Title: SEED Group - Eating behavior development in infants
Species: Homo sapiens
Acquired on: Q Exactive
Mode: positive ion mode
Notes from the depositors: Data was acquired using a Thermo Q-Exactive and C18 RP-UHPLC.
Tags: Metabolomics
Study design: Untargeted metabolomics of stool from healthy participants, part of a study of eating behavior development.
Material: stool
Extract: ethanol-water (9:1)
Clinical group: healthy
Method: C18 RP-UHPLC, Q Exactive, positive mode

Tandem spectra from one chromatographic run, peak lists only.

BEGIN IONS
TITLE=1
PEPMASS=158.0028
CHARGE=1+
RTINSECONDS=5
125.002 100
106.992 49
97.008 43
78.997 11
128.951 10
55.935 9
146.961 6
135.945 5
153.956 3
88.968 2
END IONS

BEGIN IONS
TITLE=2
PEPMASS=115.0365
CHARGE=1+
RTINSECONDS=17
70.065 100
115.037 5
END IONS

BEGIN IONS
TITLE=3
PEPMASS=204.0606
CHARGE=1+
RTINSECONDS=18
204.061 100
62.982 84
70.065 11
186.112 7
112.087 4
144.102 4
116.070 3
84.081 3
90.977 3
171.063 2
114.066 2
102.091 2
126.055 2
129.102 2
END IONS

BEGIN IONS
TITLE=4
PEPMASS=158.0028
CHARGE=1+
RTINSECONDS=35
125.002 100
106.992 44
97.008 42
78.997 8
128.951 8
55.935 7
112.112 6
146.961 5
112.076 5
70.065 4
135.945 4
153.956 2
84.960 2
END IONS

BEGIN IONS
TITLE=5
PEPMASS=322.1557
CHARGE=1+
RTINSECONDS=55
303.141 100
304.144 28
322.155 18
277.094 8
207.054 2
233.069 2
END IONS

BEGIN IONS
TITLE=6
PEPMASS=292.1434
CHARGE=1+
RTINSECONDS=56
259.115 100
260.118 26
292.144 25
232.929 7
275.149 7
84.960 4
250.939 4
END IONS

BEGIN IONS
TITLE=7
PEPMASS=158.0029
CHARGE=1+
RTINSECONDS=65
125.003 100
106.992 42
97.008 42
128.951 9
78.997 8
55.935 8
146.961 6
135.945 4
153.956 3
84.960 3
112.112 2
125.961 2
111.968 2
END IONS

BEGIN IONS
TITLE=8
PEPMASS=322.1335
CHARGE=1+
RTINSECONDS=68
303.141 100
304.144 27
263.136 6
233.070 5
277.093 4
207.055 3
163.028 2
251.080 2
305.147 2
END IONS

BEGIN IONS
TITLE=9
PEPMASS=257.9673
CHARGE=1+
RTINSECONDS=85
234.952 100
257.967 11
248.940 8
252.962 6
235.951 6
84.960 3
230.930 3
216.952 2
END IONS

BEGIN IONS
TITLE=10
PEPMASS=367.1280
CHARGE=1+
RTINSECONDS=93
321.122 100
90.977 30
277.096 26
233.070 21
207.054 15
343.881 14
251.080 10
285.874 8
163.028 8
189.043 7
325.869 7
322.126 7
315.885 4
303.884 3
END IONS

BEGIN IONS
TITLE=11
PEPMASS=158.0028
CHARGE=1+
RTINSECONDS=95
125.002 100
97.008 43
106.992 41
55.935 16
128.951 16
146.961 11
78.997 8
135.945 8
84.960 6
153.956 6
125.961 4
111.968 4
112.112 4
112.076 4
END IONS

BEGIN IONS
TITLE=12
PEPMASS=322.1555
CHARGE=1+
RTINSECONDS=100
303.141 100
304.144 27
322.156 17
239.026 11
221.015 7
277.095 5
252.912 4
84.960 3
END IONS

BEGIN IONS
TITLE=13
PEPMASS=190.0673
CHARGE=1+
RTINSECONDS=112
84.960 100
175.955 45
168.054 29
184.961 27
139.051 22
161.958 19
102.970 18
121.966 13
170.963 12
120.981 11
166.950 10
56.965 9
126.044 7
163.028 6
END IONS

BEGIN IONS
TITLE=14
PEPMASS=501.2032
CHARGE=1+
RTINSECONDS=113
501.201 100
349.184 74
393.209 29
331.172 23
413.141 8
87.044 8
287.147 6
395.137 6
201.165 6
322.260 6
305.159 5
95.101 5
82.976 5
58.058 4
END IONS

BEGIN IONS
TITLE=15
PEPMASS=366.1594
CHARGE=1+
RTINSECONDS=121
366.160 100
347.168 45
348.171 15
233.069 14
90.977 12
207.054 10
277.094 9
343.882 8
321.120 8
307.160 7
163.027 6
189.043 6
315.883 5
251.079 5
END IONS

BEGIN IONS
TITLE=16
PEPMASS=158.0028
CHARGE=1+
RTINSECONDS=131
125.002 100
97.008 45
106.992 43
78.997 9
128.951 8
55.935 7
146.961 5
97.065 4
135.945 4
153.956 3
79.054 3
84.960 2
112.076 2
END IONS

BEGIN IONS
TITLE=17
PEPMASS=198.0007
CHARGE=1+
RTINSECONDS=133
174.985 100
198.001 33
168.054 14
156.974 8
84.960 6
125.003 6
146.041 4
179.990 4
139.052 3
158.003 3
175.956 3
175.984 2
106.992 2
END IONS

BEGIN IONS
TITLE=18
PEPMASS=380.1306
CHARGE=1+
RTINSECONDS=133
347.168 100
380.135 86
277.095 64
363.043 49
371.070 35
233.070 32
348.171 30
353.059 30
207.057 24
81.070 18
163.028 14
251.080 14
278.099 14
321.122 13
END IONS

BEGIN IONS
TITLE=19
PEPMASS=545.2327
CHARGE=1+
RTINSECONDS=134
545.231 100
437.235 63
349.183 29
393.210 26
305.156 21
395.141 15
261.130 13
375.199 12
439.169 12
331.172 12
483.195 7
411.137 6
267.121 6
287.146 6
END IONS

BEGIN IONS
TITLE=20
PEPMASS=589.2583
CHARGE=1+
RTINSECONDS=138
589.258 100
437.235 62
393.211 57
481.264 48
349.183 37
305.155 18
217.105 11
233.070 10
261.133 9
483.197 9
375.202 9
277.096 9
243.122 8
439.171 8
END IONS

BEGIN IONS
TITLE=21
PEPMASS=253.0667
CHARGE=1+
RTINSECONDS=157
231.054 100
253.067 85
234.952 81
203.023 37
213.043 34
249.064 27
248.941 22
84.960 18
217.932 15
203.934 14
226.937 14
212.940 13
163.027 12
185.012 11
END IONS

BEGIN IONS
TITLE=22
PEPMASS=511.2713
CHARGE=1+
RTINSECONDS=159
511.278 100
493.226 19
89.060 6
227.201 4
495.929 3
133.086 3
182.860 3
326.667 3
END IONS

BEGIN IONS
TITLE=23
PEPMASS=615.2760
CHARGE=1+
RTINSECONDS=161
525.288 100
615.270 35
526.291 11
178.210 2
135.088 2
END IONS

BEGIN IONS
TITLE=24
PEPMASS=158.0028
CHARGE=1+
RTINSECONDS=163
125.002 100
97.008 44
106.992 42
78.997 9
55.935 3
128.951 3
END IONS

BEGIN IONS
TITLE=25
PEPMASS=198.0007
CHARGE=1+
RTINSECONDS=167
174.985 100
198.001 33
125.003 12
156.974 8
158.003 5
106.992 5
179.990 4
176.013 3
84.960 3
175.984 3
164.047 2
170.118 2
END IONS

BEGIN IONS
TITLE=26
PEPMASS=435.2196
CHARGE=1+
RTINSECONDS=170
271.130 100
240.995 28
249.118 12
89.060 11
159.066 11
363.163 11
322.975 5
272.133 4
375.200 4
198.985 4
90.977 3
216.997 3
226.144 3
79.054 3
END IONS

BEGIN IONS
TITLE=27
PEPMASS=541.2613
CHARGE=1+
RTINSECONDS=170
541.263 100
482.268 2
485.303 2
233.070 1
207.054 1
163.028 1
277.094 1
193.065 1
251.080 1
END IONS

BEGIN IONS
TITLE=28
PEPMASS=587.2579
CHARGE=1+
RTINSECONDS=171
541.253 100
233.070 52
277.095 43
207.054 31
251.080 27
163.028 17
321.122 16
189.043 14
542.256 9
497.226 8
303.111 8
347.138 7
365.149 5
259.085 5
END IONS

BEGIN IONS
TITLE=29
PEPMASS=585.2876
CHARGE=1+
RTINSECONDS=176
585.290 100
233.070 2
526.291 2
485.302 2
207.054 1
251.080 1
277.096 1
END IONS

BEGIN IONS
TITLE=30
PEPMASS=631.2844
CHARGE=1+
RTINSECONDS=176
585.279 100
233.070 81
277.095 62
207.054 56
251.080 42
163.028 32
189.043 25
321.122 24
586.283 13
365.149 11
347.138 10
303.111 9
541.252 9
259.085 9
END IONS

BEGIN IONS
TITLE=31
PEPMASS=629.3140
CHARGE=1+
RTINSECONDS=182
629.317 100
233.069 2
570.324 2
485.304 2
251.080 1
571.322 1
408.193 1
552.310 1
573.592 1
394.215 1
277.095 1
377.071 1
189.043 1
END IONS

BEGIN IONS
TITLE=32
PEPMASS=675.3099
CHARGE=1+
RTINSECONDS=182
629.306 100
233.070 93
277.095 60
207.054 58
251.080 48
163.028 33
189.043 32
321.122 24
365.148 13
630.304 10
303.111 10
259.085 10
409.175 7
119.002 7
END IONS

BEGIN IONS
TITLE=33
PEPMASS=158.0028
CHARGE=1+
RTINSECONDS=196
125.002 100
97.008 43
106.992 43
78.997 8
END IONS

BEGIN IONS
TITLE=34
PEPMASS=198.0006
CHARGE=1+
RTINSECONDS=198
174.985 100
198.001 34
125.003 19
106.992 8
156.974 8
158.003 8
179.990 5
176.013 4
84.960 4
154.057 3
97.008 3
175.984 2
170.117 2
END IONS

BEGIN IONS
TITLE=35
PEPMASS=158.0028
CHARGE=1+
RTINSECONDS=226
125.002 100
97.008 44
106.992 44
78.997 8
END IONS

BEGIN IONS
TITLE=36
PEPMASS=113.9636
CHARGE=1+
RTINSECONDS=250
71.029 100
72.937 21
80.035 19
90.948 8
70.029 6
100.024 5
62.024 4
113.964 3
96.008 3
84.960 3
END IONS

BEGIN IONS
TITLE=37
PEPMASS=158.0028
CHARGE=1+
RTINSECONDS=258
125.002 100
97.008 44
106.992 43
78.997 8
112.112 2
END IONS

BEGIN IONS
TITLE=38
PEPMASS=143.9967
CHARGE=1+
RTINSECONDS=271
84.960 100
79.018 83
88.023 36
102.970 23
121.966 17
70.013 13
56.965 12
120.024 12
120.981 10
122.019 9
98.096 5
99.044 4
97.008 3
62.929 3
END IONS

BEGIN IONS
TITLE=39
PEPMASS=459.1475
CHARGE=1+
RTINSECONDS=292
285.137 100
333.104 44
303.147 33
395.105 28
315.093 27
287.153 24
269.142 23
233.143 16
377.094 16
389.131 13
351.116 13
215.132 12
267.126 10
228.969 9
END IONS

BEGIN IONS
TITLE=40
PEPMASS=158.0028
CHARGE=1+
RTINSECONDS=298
125.002 100
106.992 44
97.008 44
78.997 7
112.112 3
102.091 2
148.018 2
56.965 2
END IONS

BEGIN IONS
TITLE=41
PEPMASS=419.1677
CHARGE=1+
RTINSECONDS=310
391.146 100
373.136 51
409.157 12
392.150 9
355.125 7
374.139 5
414.162 5
337.112 4
364.130 2
221.154 2
END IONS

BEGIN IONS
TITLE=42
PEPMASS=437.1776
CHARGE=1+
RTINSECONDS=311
391.146 100
373.136 25
414.163 16
409.158 13
392.150 8
432.174 6
396.152 4
355.127 3
337.110 3
378.871 2
374.139 2
END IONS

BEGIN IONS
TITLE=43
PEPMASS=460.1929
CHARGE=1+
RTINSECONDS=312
391.146 100
373.135 22
414.162 16
409.157 10
392.149 8
396.151 5
337.111 3
355.123 2
END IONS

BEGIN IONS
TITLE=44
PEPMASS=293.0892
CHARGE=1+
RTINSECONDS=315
84.960 100
102.970 20
256.063 18
247.058 16
120.981 8
265.068 3
259.068 3
238.053 2
56.965 2
END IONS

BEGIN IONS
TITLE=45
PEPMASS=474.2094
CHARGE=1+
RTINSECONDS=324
405.162 100
387.151 23
428.177 13
423.172 9
406.165 8
410.167 5
351.127 4
369.139 3
END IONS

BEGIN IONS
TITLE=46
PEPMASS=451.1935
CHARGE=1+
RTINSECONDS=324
405.162 100
387.151 19
428.179 15
423.173 13
406.165 10
446.190 6
410.167 4
351.128 3
171.138 3
END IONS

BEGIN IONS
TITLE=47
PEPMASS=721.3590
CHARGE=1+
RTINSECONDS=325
405.162 100
387.151 28
601.360 15
423.173 11
406.165 9
583.349 8
250.989 8
89.060 7
699.327 4
232.979 4
351.127 4
447.188 3
369.140 3
133.086 3
END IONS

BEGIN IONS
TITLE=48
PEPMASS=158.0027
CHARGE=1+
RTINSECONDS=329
125.002 100
106.992 43
97.008 43
78.997 8
112.112 2
148.018 2
END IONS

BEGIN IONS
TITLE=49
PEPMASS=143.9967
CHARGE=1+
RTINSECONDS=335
79.018 100
88.023 45
84.960 31
121.966 21
70.013 16
120.024 15
56.965 12
102.970 6
122.019 6
98.096 5
97.008 4
99.044 3
62.929 3
120.981 3
END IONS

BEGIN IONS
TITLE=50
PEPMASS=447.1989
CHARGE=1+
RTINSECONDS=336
419.178 100
401.167 79
383.156 11
437.188 11
392.161 9
420.181 9
365.144 8
402.171 8
401.668 5
392.662 5
442.195 4
249.185 3
391.154 3
424.183 2
END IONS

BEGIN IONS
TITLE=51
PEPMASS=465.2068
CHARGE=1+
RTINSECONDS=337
419.175 100
401.166 39
442.192 16
420.178 11
437.188 10
424.177 8
227.200 5
71.049 5
383.156 5
402.169 4
460.209 4
365.143 4
89.060 3
105.070 3
END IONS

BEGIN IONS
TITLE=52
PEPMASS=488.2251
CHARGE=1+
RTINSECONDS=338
419.177 100
401.167 60
442.193 11
420.180 10
437.188 9
383.156 8
402.170 6
365.143 6
424.183 5
END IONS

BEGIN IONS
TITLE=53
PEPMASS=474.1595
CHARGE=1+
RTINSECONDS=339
387.151 100
405.161 45
451.143 32
428.218 24
427.219 24
404.202 22
433.133 12
405.201 12
369.140 10
469.154 8
388.155 7
89.060 6
175.148 6
95.086 5
END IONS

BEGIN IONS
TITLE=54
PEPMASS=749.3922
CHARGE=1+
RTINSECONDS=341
419.177 100
401.167 40
629.391 14
437.187 12
250.990 10
611.380 9
420.181 8
89.060 7
232.979 6
171.138 6
383.154 5
133.086 5
365.143 4
87.044 4
END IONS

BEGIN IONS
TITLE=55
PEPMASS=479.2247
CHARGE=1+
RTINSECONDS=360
433.193 100
415.183 45
456.212 13
199.169 10
451.208 10
434.198 9
89.060 9
419.241 6
438.198 6
379.159 6
474.225 6
416.186 5
397.174 4
133.086 4
END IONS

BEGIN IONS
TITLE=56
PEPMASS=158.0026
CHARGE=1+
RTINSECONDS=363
125.002 100
97.008 45
106.992 42
78.997 8
112.112 4
112.076 3
148.018 3
102.091 2
86.096 2
END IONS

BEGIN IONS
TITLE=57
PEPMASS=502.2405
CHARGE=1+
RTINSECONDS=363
415.182 100
433.193 88
397.171 13
416.186 9
379.159 8
434.196 8
451.203 7
456.209 7
438.198 6
89.060 2
END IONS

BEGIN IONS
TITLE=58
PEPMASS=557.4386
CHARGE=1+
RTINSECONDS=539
557.444 100
227.200 6
171.138 6
417.304 5
479.020 4
302.786 4
END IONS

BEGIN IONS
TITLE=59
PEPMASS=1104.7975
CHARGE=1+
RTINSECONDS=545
227.201 100
199.169 28
255.232 27
228.204 6
89.060 4
95.085 4
57.070 3
171.138 3
71.086 2
283.263 2
END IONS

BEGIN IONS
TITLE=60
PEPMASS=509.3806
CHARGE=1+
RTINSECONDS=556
509.381 100
227.201 15
255.232 13
126.986 7
56.925 6
56.956 5
END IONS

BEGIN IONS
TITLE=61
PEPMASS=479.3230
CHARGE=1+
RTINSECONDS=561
479.324 100
124.938 36
98.984 30
311.135 11
91.925 2
153.129 2
384.086 2
345.190 2
427.751 2
74.939 1
END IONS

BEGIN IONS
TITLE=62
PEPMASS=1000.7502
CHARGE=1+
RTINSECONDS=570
227.201 100
255.232 93
199.169 39
283.263 33
256.235 6
89.060 5
228.204 5
57.070 4
95.086 4
71.086 3
81.070 2
133.086 2
284.266 2
85.101 2
END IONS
